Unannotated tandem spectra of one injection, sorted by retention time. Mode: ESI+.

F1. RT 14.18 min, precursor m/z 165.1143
small (up to 20%):
137.109,125.089,124.099,81.042,80.948
large (over 20%):
165.113,148.090

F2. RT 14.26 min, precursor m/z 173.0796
small (up to 20%):
157.077,132.968,112.077,90.977
large (over 20%):
173.078,87.047

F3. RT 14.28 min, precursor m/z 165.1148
small (up to 20%):
149.093,148.089,124.089,119.977,118.964,108.082,83.062
large (over 20%):
165.113

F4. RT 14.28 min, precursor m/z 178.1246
small (up to 20%):
153.931,149.108,135.925,123.088,119.084,83.064
large (over 20%):
178.124,119.046

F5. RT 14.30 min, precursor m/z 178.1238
small (up to 20%):
150.099,149.111,137.114,136.085,135.929,122.099,119.052,109.075
large (over 20%):
178.124

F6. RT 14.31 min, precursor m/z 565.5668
small (up to 20%):
563.390,563.336,562.348,451.020,430.921,327.341,311.315,309.327,299.311,284.290,283.274,282.199,281.294,231.998,226.952
large (over 20%):
565.570,310.313,282.280

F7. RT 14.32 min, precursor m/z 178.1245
small (up to 20%):
162.068,153.942,150.097,135.925,126.068,120.052,119.052
large (over 20%):
178.123

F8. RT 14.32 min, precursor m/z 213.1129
small (up to 20%):
197.110,195.124,153.095,132.079,83.087,80.948
large (over 20%):
213.112,170.191,131.093,130.088

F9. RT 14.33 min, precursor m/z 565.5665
small (up to 20%):
563.386,430.911,362.936,327.328,311.317,309.325,300.310,299.305,283.283,281.296,270.985,255.119,255.057,226.950,216.919
large (over 20%):
565.570,310.313,282.280

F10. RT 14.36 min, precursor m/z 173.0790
small (up to 20%):
167.951,158.974,150.975,149.950,130.156,123.966,101.109,90.978,87.047
large (over 20%):
173.078

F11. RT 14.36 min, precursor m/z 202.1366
small (up to 20%):
179.974,178.965,177.980,135.993,80.948
large (over 20%):
202.135,120.059

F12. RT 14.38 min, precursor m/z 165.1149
small (up to 20%):
149.085,148.087,146.063,135.094,125.075,119.981,107.968,98.913,97.945
large (over 20%):
165.112,124.090

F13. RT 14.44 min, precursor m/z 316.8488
small (up to 20%):
315.187,315.085,287.896,275.889,274.885,271.083,269.115,232.100,203.049,199.035,198.859,190.907,189.049,150.935,90.975,82.943
large (over 20%):
148.934,80.950

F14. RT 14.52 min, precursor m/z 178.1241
small (up to 20%):
171.947,163.102,135.091,119.053,115.977
large (over 20%):
178.122

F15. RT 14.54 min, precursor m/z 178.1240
small (up to 20%):
161.075,150.125,148.102,123.114,120.085,119.052
large (over 20%):
178.121

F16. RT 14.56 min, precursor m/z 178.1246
large (over 20%):
178.124,119.051

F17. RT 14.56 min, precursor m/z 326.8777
small (up to 20%):
325.268,325.124,284.915,258.937,241.035,207.131,171.998,95.013,90.957,82.926,80.963
large (over 20%):
325.329,283.160,261.900,158.963,135.004,90.977,80.949

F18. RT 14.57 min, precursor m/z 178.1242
small (up to 20%):
159.095,121.075,120.087,91.050
large (over 20%):
178.123,119.049

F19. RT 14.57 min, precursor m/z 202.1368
small (up to 20%):
168.089,135.001,122.053,98.075,83.048
large (over 20%):
202.137,120.058

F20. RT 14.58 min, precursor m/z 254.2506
small (up to 20%):
237.111,212.239,197.116,193.191,186.094,185.882,184.886,112.117,107.968
large (over 20%):
254.249

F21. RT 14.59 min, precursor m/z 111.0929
small (up to 20%):
99.013,79.000
large (over 20%):
111.093,106.016,97.011,87.006

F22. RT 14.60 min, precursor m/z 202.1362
small (up to 20%):
197.984,185.106,177.989,177.970,170.085,161.096,135.990,132.997,128.141,122.058,121.062,82.945,80.948
large (over 20%):
202.137,120.059

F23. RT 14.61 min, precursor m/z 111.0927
small (up to 20%):
88.007
large (over 20%):
111.092,109.020,97.010

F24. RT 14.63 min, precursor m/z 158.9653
small (up to 20%):
158.968,135.957,118.944,117.959,91.980,90.954
large (over 20%):
90.977

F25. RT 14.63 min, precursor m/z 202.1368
small (up to 20%):
186.094,179.975,171.973,160.108,159.075,146.078,139.001,135.012,128.142,122.055,113.086
large (over 20%):
202.135,120.059

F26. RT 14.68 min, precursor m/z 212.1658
small (up to 20%):
196.116,153.165,131.931,131.093,97.102
large (over 20%):
212.167,170.191,130.088,83.087

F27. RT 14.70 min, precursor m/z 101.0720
small (up to 20%):
98.008,97.011,94.000,91.003,90.002
large (over 20%):
101.072

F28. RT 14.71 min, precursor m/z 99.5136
small (up to 20%):
98.009,97.086,96.010,93.005,92.948,87.003,84.946,79.000,74.941
large (over 20%):
97.011,88.007

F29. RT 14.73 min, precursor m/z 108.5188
small (up to 20%):
104.019,99.945,97.998,90.948,88.952,77.006
large (over 20%):
105.003,98.017,97.015,96.012,95.013,87.005,86.008

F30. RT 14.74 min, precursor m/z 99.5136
small (up to 20%):
98.008,93.001,91.011,90.953,89.966,89.003,86.981,83.002,78.000,74.934
large (over 20%):
97.011,96.011,88.005,87.004

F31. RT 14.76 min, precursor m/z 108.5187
small (up to 20%):
99.011,98.014,97.085,96.088,95.934,92.950,89.002,87.035,78.023,77.001
large (over 20%):
96.011,95.014,87.006,86.008,78.000

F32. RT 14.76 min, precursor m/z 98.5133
small (up to 20%):
90.948,90.008,88.008,86.002,83.000,78.999,78.000,77.002
large (over 20%):
97.011,96.010,87.005

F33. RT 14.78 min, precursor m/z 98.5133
small (up to 20%):
97.011,95.012,92.946,90.951,86.984,86.006,77.999,74.937
large (over 20%):
96.011,87.005

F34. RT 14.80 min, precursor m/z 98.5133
small (up to 20%):
97.012,95.012,90.950,88.955,88.024,88.009,86.008,79.000,77.998
large (over 20%):
96.011,87.005

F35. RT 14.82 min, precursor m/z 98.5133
small (up to 20%):
97.011,95.011,94.108,91.065,90.010,88.008,86.008,78.096,77.999
large (over 20%):
96.011,87.006

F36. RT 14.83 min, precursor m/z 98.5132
small (up to 20%):
97.013,95.958,95.013,90.947,89.004,88.955,88.002,87.927,86.008,78.001
large (over 20%):
96.010,87.005

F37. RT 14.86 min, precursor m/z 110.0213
small (up to 20%):
110.021,108.020,107.020,105.014,99.949,98.016,97.011,95.013,90.949,90.010,86.007,82.998,78.000,77.003
large (over 20%):
99.015,96.011,87.005

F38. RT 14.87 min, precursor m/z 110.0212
small (up to 20%):
110.021,108.018,105.016,99.949,98.015,97.012,95.013,90.949,90.010,88.007,86.007,82.998,78.001
large (over 20%):
99.014,96.011,87.006

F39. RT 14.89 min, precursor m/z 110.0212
small (up to 20%):
110.020,108.020,105.017,104.018,99.950,98.015,97.012,95.012,90.948,88.007,86.008,82.998,78.001,77.002
large (over 20%):
99.015,96.010,87.005

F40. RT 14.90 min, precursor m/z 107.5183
large (over 20%):
97.987,96.947,95.013,93.022,88.913,86.008

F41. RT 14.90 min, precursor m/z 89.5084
small (up to 20%):
88.007,87.122,86.008,78.000
large (over 20%):
87.005

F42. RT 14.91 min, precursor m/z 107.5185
large (over 20%):
98.870,97.954,97.013,96.009,95.014,87.005,86.008,84.017

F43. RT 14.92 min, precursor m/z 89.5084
small (up to 20%):
88.007,86.007,82.997,78.000
large (over 20%):
87.005

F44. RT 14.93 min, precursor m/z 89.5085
small (up to 20%):
86.008,77.999
large (over 20%):
87.005

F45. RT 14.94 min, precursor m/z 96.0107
small (up to 20%):
94.067,94.015,93.020,90.949,90.875,88.991,88.953,87.944,87.078,83.041,83.014,82.999,81.939,78.002,77.004
large (over 20%):
96.010,87.005,86.008

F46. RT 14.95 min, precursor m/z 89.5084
small (up to 20%):
88.006,86.008,84.948,79.020,78.001
large (over 20%):
87.006

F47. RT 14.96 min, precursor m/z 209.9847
small (up to 20%):
185.929,171.959,168.984,165.984,162.006,155.972,150.971,150.067,149.978,148.076,146.964,113.966,111.872,111.119
large (over 20%):
143.997,125.987,102.972,84.961

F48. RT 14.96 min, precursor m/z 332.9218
large (over 20%):
310.915,309.904,293.905,292.893,291.894,286.873,284.884,281.914,266.876,263.905,261.908,254.892,240.910,226.895,222.905,210.926,180.892,172.875

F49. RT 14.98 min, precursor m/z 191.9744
small (up to 20%):
170.949,168.993,168.951,149.940,131.975,131.952
large (over 20%):
191.972,171.991,167.971,164.986,155.972,150.971,149.959,148.990,142.953,132.959,116.965,113.965

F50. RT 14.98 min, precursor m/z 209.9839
small (up to 20%):
209.984,194.923,185.985,173.966,170.982,169.061,162.876,149.994,132.970,131.977,130.090,125.069,102.966,88.972,85.949
large (over 20%):
166.991,143.998,84.961

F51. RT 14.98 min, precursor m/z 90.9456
small (up to 20%):
90.949,89.005,82.944,81.937,78.088,78.000,76.935
large (over 20%):
87.006

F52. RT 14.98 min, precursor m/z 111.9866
small (up to 20%):
109.945,108.960,107.015,106.015,105.017,100.945,99.014,98.009,97.010,90.949,89.004,88.007,82.998,81.939,78.001
large (over 20%):
99.950,96.011,87.005

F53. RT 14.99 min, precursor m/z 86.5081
small (up to 20%):
85.006,82.997,82.981,81.937,79.001
large (over 20%):
84.961,77.999,74.938

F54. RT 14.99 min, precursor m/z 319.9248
small (up to 20%):
294.878,292.916,276.900,255.899,253.880,239.886,237.887,226.895,219.874,204.887,196.887,150.991,118.940
large (over 20%):
312.917,296.898,295.893,290.915,267.899

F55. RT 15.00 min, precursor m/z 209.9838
small (up to 20%):
198.903,197.948,189.979,186.977,169.032,168.933,167.012,162.967,159.974,148.976,145.966,144.003,131.974,100.992,89.062
large (over 20%):
186.013,125.989,84.961

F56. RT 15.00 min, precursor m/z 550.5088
small (up to 20%):
545.960,539.511,527.998,527.493,525.996,502.307,454.931,334.842,202.959,184.955,133.972,115.963,113.967,90.950,74.935
large (over 20%):
539.001,538.501,526.995

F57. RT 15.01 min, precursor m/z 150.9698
small (up to 20%):
146.034,144.989,142.952,141.999,138.992,133.935,127.984,126.926,122.971,119.953,108.961,93.059,90.950,85.946
large (over 20%):
148.973,140.953,132.959,126.974

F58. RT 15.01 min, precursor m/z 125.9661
small (up to 20%):
119.959,118.962,117.965,112.991,110.980,103.958,102.970,102.951,100.949,99.949,94.016,93.018,88.026,74.975
large (over 20%):
124.087,124.061,116.973,84.961

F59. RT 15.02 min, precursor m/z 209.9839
small (up to 20%):
205.008,195.125,191.979,189.986,188.002,181.996,181.007,170.920,165.006,162.009,145.963,143.999,134.971,130.964,125.981,100.996,89.062
large (over 20%):
84.961

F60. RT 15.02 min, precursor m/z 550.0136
small (up to 20%):
540.496,539.500,539.000,537.506,536.999,529.501,528.492,527.492,526.001,464.786,453.941,370.920,306.853,166.941,133.971,115.961
large (over 20%):
538.501,526.995

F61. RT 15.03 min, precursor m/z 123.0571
small (up to 20%):
118.965,116.970,115.943,109.944,108.959,107.950,100.944,97.954,85.936,81.938,80.053,79.042,77.007
large (over 20%):
123.056,117.959,113.964,99.949,90.949

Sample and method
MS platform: maXis
Run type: pooled QC
Project: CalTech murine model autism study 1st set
